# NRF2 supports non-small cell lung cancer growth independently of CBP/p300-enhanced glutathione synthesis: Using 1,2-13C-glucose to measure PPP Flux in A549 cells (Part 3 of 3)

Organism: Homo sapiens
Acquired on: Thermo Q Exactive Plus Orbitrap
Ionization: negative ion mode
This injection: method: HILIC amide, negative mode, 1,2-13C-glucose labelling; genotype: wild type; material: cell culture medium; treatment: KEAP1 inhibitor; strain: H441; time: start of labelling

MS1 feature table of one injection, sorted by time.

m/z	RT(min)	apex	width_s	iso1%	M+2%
141.091	0.98	1.4e5	6	-	-
387.229	0.98	1.3e5	3	-	-
191.107	0.98	1.1e5	2	-	-
294.982	0.98	1.1e5	7	-	-
208.015	0.98	8.8e4	3	-	-
263.201	0.98	8.0e4	2	-	-
119.016	0.98	1.2e6	50	-	-
317.212	0.98	3.1e5	3	-	-
392.846	0.98	3.0e5	7	-	-
285.065	0.98	2.8e5	2	-	-
451.022	0.98	2.6e5	2	-	-
193.090	0.98	2.3e5	3	-	-
316.057	0.98	2.2e5	3	-	-
353.210	0.98	2.1e5	3	-	-
528.070	0.98	1.8e5	3	-	-
235.133	0.98	1.7e5	3	-	-
169.122	0.98	1.4e5	21	-	-
112.945	0.98	1.2e5	2	-	-
187.097	0.98	1.1e5	6	-	-
211.169	0.98	8.1e4	2	-	-
357.013	0.99	3.5e5	5	-	-
337.025	0.99	2.8e5	3	-	-
390.847	0.99	2.8e5	5	-	-
135.019	0.99	1.8e5	6	-	-
505.050	0.99	1.7e5	4	-	-
309.171	0.99	1.5e5	7	-	-
602.453	0.99	1.5e5	2	-	-
269.139	0.99	1.2e5	2	-	-
302.241	0.99	1.2e5	3	-	-
588.231	0.99	1.2e5	4	-	-
295.227	0.99	1.3e5	3	-	-
177.091	0.99	9.0e4	2	-	-
112.039	0.99	8.3e4	4	-	-
158.060	0.99	5.4e5	3	-	-
492.181	0.99	5.0e5	5	38	-
213.185	0.99	3.8e5	6	-	-
249.103	0.99	3.7e5	2	-	-
378.053	0.99	1.5e5	1	-	-
171.873	0.99	1.4e5	2	-	-
95.981	0.99	1.4e5	2	-	-
99.924	0.99	1.4e5	7	-	-
309.205	0.99	1.4e5	2	-	-
433.317	0.99	1.0e5	2	-	-
166.050	0.99	9.5e4	2	-	-
137.009	0.99	7.9e4	2	-	-
143.020	0.99	7.4e4	5	-	-
117.927	1.00	1.2e6	10	-	-
277.181	1.00	8.3e5	3	23	-
207.011	1.00	7.8e5	3	-	-
101.023	1.00	7.6e5	5	-	-
114.933	1.00	5.2e5	10	-	-
118.926	1.00	3.1e5	9	-	-
160.934	1.00	1.8e5	8	-	-
606.047	1.00	1.6e5	2	-	-
323.189	1.00	1.6e5	3	-	-
305.082	1.00	1.5e5	2	-	-
165.022	1.00	1.4e5	12	-	-
283.228	1.00	1.2e5	3	-	-
514.018	1.00	1.2e5	3	-	-
195.102	1.00	7.1e4	2	-	-
427.032	1.00	2.7e5	2	-	-
285.028	1.00	1.3e5	3	-	-
173.003	1.00	1.2e5	6	-	-
128.996	1.00	1.2e5	3	-	-
454.051	1.01	8.4e5	3	29	19
333.220	1.01	3.2e5	3	-	-
162.055	1.01	2.8e5	3	-	-
155.070	1.01	2.1e5	8	-	-
421.281	1.01	1.7e5	2	-	-
301.005	1.01	1.4e5	4	-	-
429.029	1.01	1.2e5	2	-	-
152.034	1.01	9.2e4	3	-	-
593.130	1.01	1.6e5	2	-	-
239.092	1.01	1.5e5	3	-	-
249.149	1.01	1.2e5	3	-	-
149.008	1.02	7.1e5	1	-	-
248.846	1.02	5.1e5	8	-	-
199.006	1.02	3.2e5	3	-	-
166.014	1.02	2.0e5	6	-	-
505.135	1.02	1.0e5	2	-	-
151.112	1.02	6.8e4	2	-	-
138.018	1.02	7.0e5	3	-	-
199.170	1.02	6.9e5	4	19	-
169.876	1.02	3.0e5	5	-	-
439.999	1.02	1.8e5	4	-	-
335.217	1.02	1.0e5	3	-	-
386.161	1.02	8.1e4	2	-	-
304.079	1.02	7.2e4	2	-	-
174.954	1.02	6.6e4	5	-	-
226.060	1.03	6.8e5	3	22	-
211.046	1.03	6.7e5	3	-	-
151.039	1.03	2.6e5	1	-	-
208.046	1.03	1.8e5	3	-	-
500.243	1.03	1.7e5	3	-	-
255.009	1.03	9.9e4	3	-	-
341.160	1.03	8.6e4	3	-	-
452.090	1.03	7.7e4	2	-	-
269.212	1.03	1.0e6	3	19	-
149.008	1.03	8.1e5	2	-	-
137.023	1.03	1.6e5	5	-	-
95.951	1.03	9.8e4	7	-	-
151.024	1.03	9.6e4	3	-	-
212.045	1.03	7.8e4	2	-	-
150.008	1.03	7.6e4	2	-	-
96.959	1.04	9.3e5	1	-	-
242.037	1.04	2.6e5	3	-	-
301.060	1.04	1.6e5	3	-	-
316.188	1.04	8.4e4	3	-	-
173.117	1.04	6.7e4	4	-	-
447.134	1.04	7.0e5	3	19	-
263.165	1.04	5.4e5	3	20	-
301.023	1.04	3.8e5	3	-	-
144.044	1.04	3.5e5	3	-	-
243.036	1.04	2.3e5	3	-	-
405.249	1.04	1.8e5	2	-	-
115.075	1.04	7.8e5	7	10	-
353.014	1.04	6.1e5	2	19	39
300.025	1.04	5.1e5	3	-	-
135.044	1.04	3.7e5	2	-	-
315.229	1.04	3.2e5	2	23	-
248.080	1.04	1.9e5	3	45	-
443.036	1.04	1.8e5	2	-	-
255.196	1.04	1.4e5	6	-	-
531.023	1.04	1.2e5	2	-	-
286.912	1.04	9.6e4	5	-	-
171.011	1.04	9.5e4	3	-	-
255.087	1.04	8.5e4	5	-	-
277.015	1.04	7.7e4	2	-	-
96.959	1.05	1.1e6	2	-	-
82.953	1.05	7.4e5	3	-	-
151.039	1.05	7.4e5	2	11	-
159.065	1.05	4.1e5	3	-	-
185.154	1.05	3.0e5	119	-	-
377.003	1.05	1.9e5	5	-	-
287.044	1.05	1.8e5	3	-	-
167.931	1.05	1.6e5	2	-	-
150.001	1.05	1.5e5	3	-	-
253.123	1.05	1.4e5	2	-	-
236.105	1.05	1.0e5	3	-	-
549.181	1.05	9.7e4	2	-	-
408.224	1.05	8.8e4	2	-	-
221.154	1.05	8.7e4	4	-	-
318.203	1.05	8.5e4	2	-	-
128.009	1.05	8.4e4	4	-	-
339.200	1.05	6.8e4	16	-	-
84.950	1.05	3.1e5	3	-	-
209.968	1.05	2.8e5	3	-	-
532.028	1.05	2.5e5	3	43	26
253.144	1.05	1.8e5	3	-	-
311.223	1.05	1.6e5	4	-	-
213.055	1.05	1.6e5	2	-	-
301.213	1.05	1.2e5	2	-	-
136.015	1.05	1.1e5	2	-	-
505.010	1.05	1.0e5	2	-	-
125.990	1.05	1.0e5	3	-	-
146.024	1.05	9.6e4	2	-	-
130.956	1.05	7.6e4	5	-	-
346.260	1.05	7.4e4	15	-	-
356.172	1.06	2.4e5	3	-	-
193.086	1.06	9.8e4	2	-	-
298.956	1.06	9.5e4	3	-	-
105.044	1.06	8.6e4	5	-	-
94.028	1.06	7.5e4	6	-	-
121.028	1.06	1.0e6	2	12	-
180.033	1.06	7.7e4	3	-	-
446.172	1.07	1.9e5	4	-	-
241.181	1.07	1.5e5	4	-	-
257.175	1.07	1.3e5	3	-	-
72.992	1.07	6.8e4	4	-	-
171.138	1.07	4.6e5	14	13	-
383.176	1.07	2.7e5	3	-	-
210.931	1.07	2.0e5	8	-	-
448.169	1.07	1.4e5	2	-	-
116.971	1.07	7.3e4	5	-	-
271.228	1.07	4.6e5	4	21	-
180.102	1.07	2.8e5	3	-	-
169.876	1.07	2.6e5	3	-	-
272.883	1.07	2.2e5	6	-	-
385.173	1.07	1.7e5	3	-	-
132.922	1.07	1.6e5	11	-	-
256.961	1.07	9.1e4	6	-	-
127.039	1.07	8.3e4	8	-	-
441.301	1.07	6.9e4	3	-	-
196.902	1.08	1.1e5	3	-	-
249.099	1.08	5.2e5	9	-	-
208.934	1.08	4.7e5	7	-	-
347.199	1.08	2.2e5	3	32	-
463.291	1.08	7.7e4	3	-	-
314.930	1.08	7.5e4	4	-	-
313.931	1.09	1.8e5	5	-	-
227.165	1.09	1.8e5	5	-	-
119.946	1.09	1.7e5	8	-	-
292.946	1.09	7.7e4	5	-	-
113.023	1.09	7.4e4	7	-	-
164.034	1.10	8.0e4	4	-	-
267.160	1.10	1.4e5	3	-	-
415.234	1.10	1.2e5	3	-	-
171.831	1.10	1.0e5	2	-	-
182.045	1.11	1.9e5	3	-	-
129.990	1.11	2.8e5	5	-	-
169.876	1.11	2.5e5	3	-	-
135.944	1.11	1.4e5	16	-	-
110.974	1.11	1.3e5	3	-	-
198.850	1.11	8.8e4	4	-	-
225.149	1.11	7.1e4	5	-	-
365.980	1.12	1.6e5	3	-	-
63.991	1.12	1.4e5	7	-	-
195.855	1.12	8.8e4	3	-	-
137.891	1.12	8.7e4	6	-	-
167.061	1.12	7.9e4	3	-	-
383.881	1.12	6.2e5	14	-	-
243.899	1.12	5.6e5	3	-	-
223.872	1.12	3.2e5	3	-	-
162.913	1.12	3.0e5	3	-	-
560.875	1.12	2.5e5	6	-	-
194.855	1.12	2.4e5	4	-	-
245.894	1.12	2.2e5	2	-	-
517.976	1.12	1.9e5	3	29	-
162.939	1.12	1.5e5	6	-	-
240.902	1.12	1.4e5	2	-	-
221.082	1.12	1.0e5	3	-	-
147.962	1.12	8.5e4	9	-	-
348.898	1.12	7.7e4	4	-	-
323.961	1.12	6.8e4	8	-	-
259.166	1.13	4.7e5	3	-	-
302.985	1.13	2.1e5	5	-	-
471.943	1.13	1.7e5	4	-	-
604.851	1.13	1.6e5	4	-	-
199.144	1.13	1.4e5	2	-	-
231.943	1.13	1.4e5	2	-	-
159.918	1.13	1.3e5	3	-	-
200.129	1.13	1.2e5	3	-	-
313.239	1.13	1.2e5	4	-	-
169.086	1.13	1.2e5	4	-	-
95.980	1.13	1.2e5	1	-	-
562.874	1.13	1.2e5	3	-	-
219.977	1.13	1.1e5	3	-	-
287.197	1.13	1.1e5	3	-	-
62.984	1.13	8.0e4	5	-	-
125.899	1.13	7.8e4	6	-	-
243.196	1.13	7.7e4	3	-	-
136.890	1.13	5.6e5	7	-	-
221.874	1.13	4.2e5	3	-	-
115.919	1.13	2.4e5	3	-	-
143.990	1.13	1.4e5	6	-	-
378.250	1.13	1.2e5	2	-	-
346.871	1.13	1.2e5	7	-	-
61.020	1.13	1.1e5	1	-	-
245.150	1.13	1.0e5	2	-	-
348.869	1.13	9.2e4	7	-	-
256.192	1.13	9.0e4	2	-	-
268.094	1.13	8.2e4	9	-	-
163.911	1.13	8.1e4	3	-	-
277.111	1.13	8.0e4	2	-	-
197.851	1.13	7.7e4	3	-	-
250.892	1.13	7.6e4	2	-	-
301.015	1.13	7.1e4	9	-	-
458.010	1.14	8.9e5	2	30	23
353.049	1.14	8.3e5	3	20	-
315.254	1.14	6.1e5	3	22	-
401.088	1.14	3.9e5	2	24	-
132.867	1.14	2.1e5	11	-	-
253.144	1.14	1.5e5	3	-	-
464.083	1.14	1.1e5	3	-	-
606.851	1.14	1.1e5	5	-	-
132.899	1.14	1.0e5	5	-	-
222.952	1.14	7.3e4	3	-	-
229.919	1.14	7.0e4	1	-	-
196.852	1.14	2.0e5	5	-	-
213.149	1.14	1.6e5	6	-	-
211.097	1.14	1.2e5	3	-	-
155.107	1.14	1.2e5	11	-	-
148.969	1.14	1.2e5	7	-	-
319.003	1.14	1.0e5	3	-	-
329.099	1.14	9.5e4	3	-	-
199.849	1.14	7.5e4	3	-	-
283.191	1.14	7.2e4	4	-	-
129.055	1.15	7.5e5	1	-	-
135.894	1.15	2.4e5	4	-	-
457.005	1.15	7.5e4	2	-	-
144.110	1.15	6.9e4	9	-	-
113.060	1.15	6.7e4	14	-	-
243.018	1.15	3.6e5	3	-	-
303.039	1.15	2.0e5	2	-	-
308.010	1.15	2.0e5	2	-	-
201.905	1.15	8.4e4	6	-	-
394.844	1.15	7.7e4	12	-	-
209.118	1.15	9.6e5	3	16	-
242.007	1.15	5.9e5	2	-	-
226.006	1.15	4.6e5	2	10	-
239.032	1.15	3.1e5	3	-	-
307.013	1.15	2.7e5	3	-	-
387.254	1.15	1.6e5	3	-	-
178.839	1.15	9.1e4	5	-	-
122.023	1.15	8.7e4	6	-	-
221.118	1.15	8.6e4	2	-	-
180.839	1.15	7.2e4	4	-	-
129.055	1.16	9.1e5	3	9	-
143.107	1.16	7.1e5	5	-	-
169.876	1.16	2.7e5	2	-	-
278.994	1.16	2.7e5	3	-	-
199.133	1.16	2.3e5	6	-	-
169.833	1.16	2.0e5	9	-	-
167.019	1.16	1.6e5	2	-	-
116.024	1.16	1.5e5	10	-	-
248.998	1.16	1.2e5	11	-	-
289.024	1.16	9.1e4	2	-	-
72.008	1.16	8.1e4	9	-	-
280.992	1.16	9.0e4	3	-	-
382.012	1.16	8.9e4	3	-	-
136.862	1.16	7.8e4	5	-	-
241.144	1.17	6.7e4	2	-	-
151.042	1.18	1.9e5	3	-	-
90.017	1.18	1.1e5	5	-	-
320.099	1.19	8.8e4	2	-	-
213.012	1.19	8.0e4	3	-	-
248.948	1.19	8.9e4	11	-	-
61.019	1.19	1.5e5	2	-	-
132.922	1.19	1.4e5	3	-	-
62.003	1.19	1.2e5	3	-	-
119.975	1.20	1.4e5	13	-	-
164.034	1.20	8.2e4	5	-	-
133.991	1.20	2.1e5	3	-	-
61.019	1.20	1.3e5	2	-	-
201.113	1.20	9.7e4	3	-	-
185.117	1.21	2.8e5	5	-	-
82.040	1.21	9.4e4	11	-	-
124.050	1.21	8.0e4	2	-	-
427.228	1.21	6.9e4	2	-	-
115.002	1.21	4.8e5	7	-	-
272.883	1.21	3.2e5	4	-	-
95.951	1.21	2.6e5	3	-	-
112.954	1.21	2.1e5	3	-	-
127.947	1.21	1.2e5	3	-	-
166.061	1.21	1.1e5	2	-	-
188.971	1.21	1.0e5	7	-	-
585.328	1.21	8.3e4	3	-	-
285.207	1.21	8.1e4	6	-	-
129.091	1.22	1.2e6	2	9	-
265.075	1.22	7.6e5	67	12	-
118.926	1.22	2.5e5	8	-	-
213.982	1.22	1.8e5	10	-	-
107.043	1.22	1.3e5	3	-	-
181.994	1.22	7.2e4	2	-	-
135.970	1.22	1.0e6	3	-	-
117.927	1.22	8.7e5	3	-	-
169.876	1.22	2.6e5	8	-	-
270.207	1.22	2.3e5	2	-	-
248.842	1.22	2.2e5	2	-	-
305.082	1.22	2.0e5	5	-	-
249.013	1.22	8.2e4	3	-	-
393.045	1.22	8.0e4	3	-	-
238.040	1.22	7.1e4	2	-	-
83.024	1.22	8.0e5	6	-	-
267.090	1.22	7.0e5	67	-	-
94.994	1.22	1.7e5	2	-	-
354.086	1.22	1.5e5	6	-	-
94.028	1.22	1.0e5	2	-	-
258.002	1.22	9.7e4	2	-	-
379.252	1.22	7.6e4	5	-	-
238.051	1.22	6.7e4	1	-	-
215.165	1.23	1.0e5	2	-	-
61.972	1.23	1.1e5	3	-	-
396.087	1.24	8.1e5	2	18	-
433.016	1.24	5.7e5	2	36	-
443.958	1.24	4.9e5	2	30	23
507.056	1.24	2.2e5	2	25	-
295.155	1.24	1.7e5	2	-	-
415.094	1.24	1.6e5	2	-	-
416.939	1.24	1.6e5	2	-	-
498.289	1.24	1.3e5	2	-	-
418.936	1.24	1.2e5	2	-	-
200.998	1.24	1.1e5	4	-	-
398.123	1.24	1.1e5	4	-	-
471.126	1.24	9.3e4	1	-	-
466.115	1.24	9.1e4	3	-	-
197.117	1.24	8.9e4	5	-	-
358.151	1.24	8.1e4	1	-	-
329.233	1.24	1.1e6	2	20	-
134.893	1.24	1.0e6	5	-	-
231.135	1.24	7.8e5	2	15	-
217.119	1.24	3.2e5	2	-	-
171.113	1.24	2.9e5	2	-	-
418.069	1.24	2.3e5	2	-	-
217.011	1.24	2.1e5	5	-	-
124.990	1.24	2.0e5	6	-	-
362.952	1.24	1.7e5	2	34	-
392.229	1.24	1.5e5	2	-	-
168.102	1.24	1.3e5	1	-	-
255.121	1.24	1.1e5	2	-	-
229.050	1.24	1.1e5	1	-	-
429.079	1.24	1.0e5	1	-	-
201.149	1.24	9.2e4	1	-	-
227.128	1.24	8.1e4	12	-	-
369.068	1.24	7.2e4	1	-	-
225.113	1.24	7.1e4	3	-	-
101.023	1.25	6.8e5	2	-	-
88.011	1.25	6.1e5	2	-	-
115.039	1.25	4.0e5	8	-	-
136.990	1.25	3.2e5	3	-	-
